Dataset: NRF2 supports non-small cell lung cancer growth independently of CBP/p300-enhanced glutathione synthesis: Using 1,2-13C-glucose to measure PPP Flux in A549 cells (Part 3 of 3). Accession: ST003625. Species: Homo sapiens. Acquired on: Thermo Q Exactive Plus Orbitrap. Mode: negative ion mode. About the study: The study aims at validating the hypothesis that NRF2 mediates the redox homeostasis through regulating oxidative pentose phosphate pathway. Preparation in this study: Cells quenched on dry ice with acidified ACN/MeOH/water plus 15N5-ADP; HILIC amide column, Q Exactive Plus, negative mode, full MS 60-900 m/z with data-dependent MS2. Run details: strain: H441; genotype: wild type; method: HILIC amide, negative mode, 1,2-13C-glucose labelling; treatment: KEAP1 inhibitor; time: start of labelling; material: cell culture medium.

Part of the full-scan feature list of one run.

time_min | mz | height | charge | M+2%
4.94 | 61.032 | 7.3e4 | - | -
4.95 | 282.545 | 4.7e5 | - | -
4.95 | 196.903 | 3.3e5 | - | -
4.95 | 350.860 | 3.2e5 | - | -
4.95 | 249.100 | 9.5e4 | - | -
4.95 | 155.007 | 9.3e4 | - | -
4.95 | 216.992 | 7.9e4 | - | -
4.95 | 186.076 | 7.7e4 | - | -
4.95 | 185.081 | 7.5e4 | - | -
4.95 | 95.951 | 6.3e5 | - | -
4.95 | 510.762 | 1.3e5 | - | -
4.95 | 269.212 | 8.0e4 | - | -
4.96 | 125.899 | 2.8e5 | - | -
4.96 | 378.814 | 8.5e4 | - | -
4.96 | 141.022 | 8.1e4 | - | -
4.96 | 118.926 | 4.0e5 | - | -
4.96 | 371.058 | 1.3e5 | - | -
4.96 | 161.913 | 1.1e5 | - | -
4.96 | 237.957 | 7.3e4 | - | -
4.96 | 311.902 | 7.0e4 | - | -
4.97 | 155.063 | 9.8e4 | - | -
4.97 | 505.087 | 7.5e4 | - | -
4.97 | 253.217 | 7.7e4 | - | -
4.98 | 142.015 | 4.9e5 | - | -
4.99 | 314.930 | 3.4e5 | - | -
4.99 | 99.924 | 1.8e5 | - | -
4.99 | 155.007 | 1.1e5 | - | -
4.99 | 110.024 | 7.6e4 | - | -
5.00 | 141.021 | 7.8e4 | - | -
5.00 | 125.899 | 2.5e5 | - | -
5.01 | 100.003 | 1.3e5 | - | -
5.01 | 392.051 | 9.6e4 | - | -
5.01 | 142.016 | 4.5e5 | - | -
5.01 | 154.994 | 1.5e5 | - | -
5.01 | 248.846 | 9.1e4 | - | -
5.01 | 61.001 | 7.2e4 | - | -
5.01 | 116.933 | 4.5e5 | - | -
5.02 | 256.236 | 1.5e5 | - | -
5.02 | 511.759 | 1.2e5 | - | -
5.02 | 124.990 | 9.1e4 | - | -
5.02 | 383.819 | 8.5e4 | - | -
5.02 | 216.992 | 7.4e4 | - | -
5.02 | 287.911 | 7.1e4 | - | -
5.02 | 125.899 | 2.5e5 | - | -
5.02 | 217.011 | 1.7e5 | - | -
5.02 | 391.717 | 1.1e5 | - | -
5.02 | 281.248 | 9.1e4 | - | -
5.02 | 228.704 | 7.7e4 | - | -
5.02 | 144.066 | 7.4e4 | - | -
5.03 | 155.063 | 7.7e4 | - | -
5.04 | 137.026 | 9.4e4 | - | -
5.04 | 116.923 | 8.6e4 | - | -
5.04 | 384.060 | 8.4e4 | - | -
5.05 | 116.933 | 4.0e5 | - | -
5.06 | 135.944 | 8.2e5 | - | -
5.06 | 123.901 | 7.7e5 | - | -
5.06 | 169.877 | 2.4e5 | - | -
5.06 | 154.938 | 9.2e4 | - | -
5.06 | 379.065 | 7.7e4 | - | -
5.07 | 116.933 | 4.3e5 | - | -
5.07 | 382.067 | 7.6e4 | - | -
5.08 | 125.899 | 2.9e5 | - | -
5.08 | 456.995 | 1.1e5 | - | -
5.08 | 139.937 | 7.1e4 | - | -
5.08 | 173.003 | 2.1e5 | - | -
5.09 | 383.317 | 3.2e5 | - | -
5.09 | 218.999 | 1.0e5 | - | -
5.09 | 371.393 | 8.8e4 | - | -
5.09 | 122.032 | 7.2e4 | - | -
5.09 | 511.090 | 2.2e5 | - | -
5.09 | 76.969 | 1.2e5 | - | -
5.09 | 125.899 | 2.3e5 | - | -
5.10 | 169.086 | 8.1e4 | - | -
5.11 | 130.956 | 1.2e5 | - | -
5.11 | 137.026 | 1.1e5 | - | -
5.11 | 116.968 | 1.0e5 | - | -
5.11 | 123.901 | 6.8e5 | - | -
5.11 | 210.931 | 5.5e5 | - | -
5.11 | 125.899 | 2.9e5 | - | -
5.11 | 383.568 | 1.8e5 | - | -
5.11 | 155.063 | 9.2e4 | - | -
5.11 | 311.902 | 8.0e4 | - | -
5.12 | 388.561 | 1.6e5 | 2 | -
5.12 | 388.812 | 1.5e5 | - | -
5.12 | 117.927 | 1.5e6 | - | -
5.12 | 368.871 | 8.6e4 | - | -
5.12 | 336.899 | 8.3e4 | - | -
5.12 | 273.891 | 8.3e4 | - | -
5.13 | 288.909 | 1.5e5 | - | -
5.13 | 225.186 | 7.6e4 | - | -
5.14 | 116.933 | 4.5e5 | - | -
5.14 | 286.912 | 3.2e5 | - | -
5.14 | 354.086 | 9.8e4 | - | -
5.14 | 211.931 | 7.5e4 | - | -
5.14 | 420.903 | 8.9e4 | - | -
5.14 | 384.061 | 7.0e4 | - | -
5.15 | 155.063 | 9.3e4 | - | -
5.15 | 511.425 | 2.1e5 | - | -
5.15 | 234.921 | 1.2e5 | - | -
5.15 | 276.941 | 1.0e5 | - | -
5.15 | 141.070 | 7.0e4 | - | -
5.16 | 116.968 | 1.0e5 | - | -
5.16 | 407.081 | 7.3e4 | - | -
5.16 | 95.975 | 7.1e4 | - | -
5.16 | 518.419 | 7.1e4 | - | -
5.16 | 249.100 | 8.9e4 | - | -
5.16 | 316.982 | 8.8e4 | - | -
5.17 | 292.891 | 2.2e5 | - | -
5.17 | 155.007 | 9.1e4 | - | -
5.17 | 117.927 | 1.4e6 | - | -
5.17 | 365.064 | 1.0e5 | - | -
5.17 | 228.370 | 9.9e4 | - | -
5.18 | 155.006 | 1.8e5 | - | -
5.18 | 116.923 | 7.7e4 | - | -
5.19 | 116.933 | 4.5e5 | - | -
5.19 | 518.752 | 8.3e4 | - | -
5.19 | 389.063 | 8.2e4 | - | -
5.19 | 211.170 | 7.7e4 | - | -
5.19 | 216.991 | 7.6e4 | - | -
5.20 | 256.961 | 2.8e5 | - | -
5.21 | 306.251 | 9.1e4 | - | -
5.21 | 178.842 | 7.0e4 | - | -
5.21 | 383.066 | 3.6e5 | - | -
5.21 | 129.018 | 1.2e5 | - | -
5.21 | 116.886 | 1.0e5 | - | -
5.21 | 248.846 | 8.1e4 | - | -
5.22 | 123.901 | 6.9e5 | - | -
5.22 | 116.933 | 4.6e5 | - | -
5.22 | 125.899 | 2.9e5 | - | -
5.22 | 248.985 | 1.0e5 | - | -
5.22 | 208.934 | 1.3e6 | - | -
5.22 | 61.971 | 2.6e5 | - | -
5.22 | 169.123 | 7.6e4 | - | -
5.23 | 310.902 | 3.0e5 | - | -
5.23 | 306.452 | 1.1e5 | - | -
5.23 | 287.911 | 8.0e4 | - | -
5.24 | 224.877 | 1.5e5 | - | -
5.24 | 248.986 | 1.0e5 | - | -
5.24 | 279.997 | 8.4e4 | - | -
5.24 | 137.985 | 8.3e4 | - | -
5.24 | 518.419 | 9.8e4 | - | -
5.24 | 116.968 | 9.5e4 | - | -
5.25 | 135.944 | 9.5e5 | - | -
5.25 | 125.899 | 2.5e5 | - | -
5.25 | 311.169 | 1.6e5 | - | -
5.25 | 61.971 | 2.6e5 | - | -
5.25 | 154.938 | 1.0e5 | - | -
5.26 | 117.927 | 1.4e6 | - | -
5.26 | 184.937 | 9.7e4 | - | -
5.26 | 307.957 | 8.0e4 | - | -
5.26 | 110.035 | 7.2e4 | - | -
5.27 | 284.920 | 9.6e4 | - | -
5.27 | 306.251 | 8.3e4 | - | -
5.27 | 305.010 | 7.2e4 | - | -
5.28 | 91.029 | 3.3e5 | - | -
5.28 | 169.877 | 2.2e5 | - | -
5.28 | 420.902 | 8.5e4 | - | -
5.28 | 141.010 | 7.4e4 | - | -
5.29 | 125.899 | 2.5e5 | - | -
5.29 | 116.933 | 4.0e5 | - | -
5.29 | 142.517 | 8.3e4 | - | -
5.30 | 60.019 | 2.7e5 | - | -
5.30 | 60.031 | 1.7e5 | - | -
5.30 | 226.875 | 7.4e4 | - | -
5.30 | 175.060 | 7.1e4 | - | -
5.30 | 278.000 | 9.7e5 | - | -
5.30 | 120.021 | 2.7e5 | - | -
5.30 | 250.981 | 2.5e5 | - | -
5.31 | 123.901 | 7.2e5 | - | -
5.31 | 125.899 | 2.4e5 | - | -
5.31 | 120.015 | 1.7e5 | - | -
5.31 | 313.931 | 1.3e6 | - | -
5.31 | 220.971 | 1.5e5 | - | -
5.31 | 288.291 | 1.3e5 | - | -
5.31 | 410.585 | 7.5e4 | - | -
5.32 | 283.046 | 8.5e4 | - | -
5.32 | 222.968 | 8.2e4 | - | -
5.33 | 117.927 | 1.4e6 | - | -
5.33 | 391.908 | 2.4e5 | - | -
5.33 | 169.877 | 2.4e5 | - | -
5.33 | 60.019 | 1.9e5 | - | -
5.33 | 122.032 | 7.0e4 | - | -
5.33 | 135.944 | 9.4e5 | - | -
5.33 | 355.978 | 2.5e5 | - | -
5.33 | 155.063 | 1.0e5 | - | -
5.33 | 226.875 | 7.8e4 | - | -
5.33 | 310.848 | 7.4e4 | - | -
5.33 | 110.024 | 7.2e4 | - | -
5.33 | 125.899 | 2.7e5 | - | -
5.33 | 217.011 | 1.4e5 | - | -
5.33 | 324.914 | 7.5e4 | - | -
5.34 | 288.040 | 2.1e5 | - | -
5.34 | 252.978 | 1.5e5 | - | -
5.34 | 137.939 | 4.0e5 | - | -
5.34 | 60.019 | 2.1e5 | - | -
5.35 | 60.001 | 1.6e5 | - | -
5.36 | 248.848 | 7.0e4 | - | -
5.36 | 383.819 | 1.0e5 | - | -
5.36 | 310.648 | 7.3e4 | - | -
5.36 | 408.009 | 7.3e4 | - | -
